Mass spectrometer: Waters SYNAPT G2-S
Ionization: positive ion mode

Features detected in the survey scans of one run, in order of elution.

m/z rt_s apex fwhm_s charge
249.185 427 7.8e1 18 -
269.226 428 1.3e2 13 -
204.966 429 1.5e2 22 -
213.934 429 1.1e2 23 -
228.948 429 9.1e1 10 -
269.918 429 8.3e1 6 -
414.269 430 1.6e2 35 -
232.909 430 1.5e2 34 -
184.993 430 1.4e2 13 -
159.946 430 1.2e2 52 -
154.975 430 1.2e2 8 -
190.948 430 9.7e1 11 -
135.942 430 9.7e1 8 -
189.123 430 7.6e1 9 -
212.964 431 2.1e2 21 -
246.862 431 1.9e2 21 -
220.905 431 1.6e2 9 -
248.899 431 1.6e2 18 -
206.916 431 1.5e2 38 -
137.965 431 1.3e2 11 -
195.913 431 1.3e2 8 -
118.943 431 1.2e2 14 -
273.880 431 1.0e2 7 -
268.923 431 9.4e1 7 -
122.019 431 7.9e1 8 -
160.976 432 1.7e2 8 -
190.996 432 1.7e2 10 -
210.951 432 1.4e2 7 -
209.928 432 1.1e2 13 -
218.935 432 1.0e2 10 -
158.929 432 1.0e2 10 -
205.933 432 9.8e1 17 -
160.917 432 9.6e1 8 -
175.971 432 8.8e1 18 -
149.132 434 1.5e2 18 -
186.185 434 1.2e2 23 -
191.084 435 1.9e2 11 -
102.948 435 1.3e2 15 -
146.904 435 1.2e2 9 -
254.867 435 1.1e2 10 -
152.903 435 8.7e1 8 -
180.924 435 8.7e1 6 -
118.967 436 1.7e2 15 -
218.867 436 1.6e2 8 -
198.909 436 1.4e2 7 -
236.946 436 1.4e2 9 -
258.899 436 1.3e2 8 -
296.844 436 9.7e1 7 -
164.970 436 9.7e1 7 -
182.962 437 2.3e2 9 -
248.967 437 2.1e2 20 -
149.095 437 8.3e1 13 -
177.912 437 8.1e1 13 -
205.196 437 7.9e1 11 -
114.092 438 1.5e2 16 -
156.077 438 1.1e2 14 -
258.885 438 1.1e2 9 -
141.070 438 9.7e1 6 -
163.112 439 2.2e2 6 -
180.110 439 2.0e2 14 -
203.086 439 1.8e2 6 -
255.210 439 1.7e2 23 -
229.234 439 1.4e2 9 -
167.034 439 1.3e2 8 -
109.101 439 1.2e2 12 -
226.160 439 9.0e1 13 -
247.241 439 7.6e1 7 -
282.222 440 2.3e2 19 -
356.069 440 2.2e2 31 -
220.112 440 2.0e2 24 -
205.158 440 1.9e2 7 -
209.011 440 1.9e2 12 -
207.032 440 1.8e2 12 -
117.070 440 1.7e2 10 -
169.089 440 1.7e2 12 -
221.154 440 1.6e2 12 -
257.226 440 1.6e2 8 -
269.225 440 1.6e2 10 -
266.999 440 1.5e2 11 -
299.273 440 1.4e2 12 -
175.131 440 1.4e2 7 -
105.070 440 1.4e2 6 -
283.240 440 1.3e2 14 -
203.177 440 1.2e2 7 -
134.061 440 9.7e1 7 -
229.001 440 8.3e1 7 -
130.032 441 1.8e2 9 -
256.263 441 1.7e2 10 -
223.148 441 1.4e2 11 -
155.084 441 1.4e2 7 -
175.148 441 1.2e2 12 -
145.064 441 9.9e1 12 -
392.289 441 9.2e1 8 -
295.242 441 8.0e1 7 -
216.941 443 1.4e2 15 -
227.022 444 1.7e2 14 -
220.060 444 1.3e2 7 -
158.154 444 1.3e2 29 -
199.147 444 1.1e2 7 -
114.948 444 1.1e2 10 -
429.090 445 2.2e2 8 -
145.101 445 1.8e2 20 -
277.077 445 1.6e2 23 -
287.273 445 1.5e2 7 -
132.044 445 1.4e2 10 -
241.195 445 1.4e2 7 -
229.236 445 1.4e2 7 -
163.149 445 1.3e2 7 -
191.107 445 1.3e2 8 -
239.180 445 1.1e2 12 -
162.136 445 1.1e2 7 -
273.258 445 1.1e2 11 -
115.054 445 9.9e1 10 -
221.073 445 9.9e1 9 -
128.063 445 9.4e1 8 -
297.256 445 8.8e1 6 -
281.227 445 8.0e1 7 -
279.337 445 7.8e1 7 -
284.294 446 1.5e2 22 -
150.990 446 1.4e2 14 -
177.092 446 1.3e2 39 -
193.122 446 1.1e2 12 -
203.106 446 1.0e2 11 -
214.894 446 9.3e1 6 -
212.934 447 1.4e2 13 -
180.975 447 1.2e2 9 -
272.929 447 9.5e1 17 -
194.953 448 2.2e2 16 -
186.965 448 1.7e2 27 -
252.144 448 1.5e2 11 -
152.904 448 1.3e2 7 -
160.975 448 1.3e2 29 -
280.872 448 1.2e2 7 -
180.924 448 9.9e1 15 -
184.994 448 8.8e1 7 -
200.916 448 8.5e1 6 -
233.098 448 8.5e1 11 -
177.912 448 8.4e1 6 -
185.913 448 8.4e1 12 -
206.917 449 1.6e2 18 -
190.986 449 1.4e2 10 -
190.943 449 1.2e2 11 -
169.003 449 1.2e2 6 -
270.886 449 1.1e2 11 -
178.950 449 1.0e2 7 -
279.234 449 9.7e1 14 -
146.905 449 9.4e1 18 -
203.180 450 1.9e2 12 -
203.142 450 1.7e2 14 -
272.880 452 2.4e2 7 -
172.987 452 1.6e2 18 -
154.931 452 1.5e2 18 -
365.105 452 1.3e2 30 -
166.930 452 1.1e2 34 -
220.938 452 1.1e2 10 -
264.873 452 1.1e2 16 -
228.945 452 1.0e2 16 -
232.909 452 1.0e2 11 -
146.996 452 9.7e1 15 -
211.940 452 9.6e1 7 -
141.935 452 9.5e1 18 -
178.923 452 8.5e1 8 -
258.952 452 8.4e1 7 -
152.980 453 2.1e2 11 -
212.920 453 1.7e2 23 -
157.045 453 1.7e2 29 -
284.892 453 1.6e2 7 -
184.958 453 1.5e2 11 -
193.131 453 1.4e2 7 -
154.983 453 1.4e2 13 -
260.917 453 1.2e2 7 -
111.968 453 1.1e2 6 -
250.963 453 1.1e2 22 -
155.154 453 1.1e2 24 -
194.941 453 1.0e2 12 -
122.972 453 9.8e1 7 -
111.023 453 9.8e1 18 -
213.888 453 9.6e1 14 -
274.898 453 8.8e1 7 -
214.919 454 1.4e2 12 -
150.968 454 1.2e2 35 -
195.120 454 1.2e2 30 -
192.911 454 8.5e1 11 -
212.999 454 7.9e1 11 -
108.958 455 1.7e2 13 -
218.939 455 8.4e1 7 -
113.132 456 1.2e2 13 -
175.131 456 1.0e2 26 -
202.077 456 1.0e2 10 -
167.033 456 7.9e1 13 -
136.990 457 2.0e2 28 -
191.086 457 1.5e2 8 -
271.243 457 1.2e2 8 -
278.887 457 1.0e2 8 -
164.915 457 9.4e1 4 -
172.974 457 8.4e1 12 -
208.956 458 1.8e2 23 -
220.934 458 1.3e2 7 -
212.951 458 1.2e2 11 -
157.084 458 9.8e1 11 -
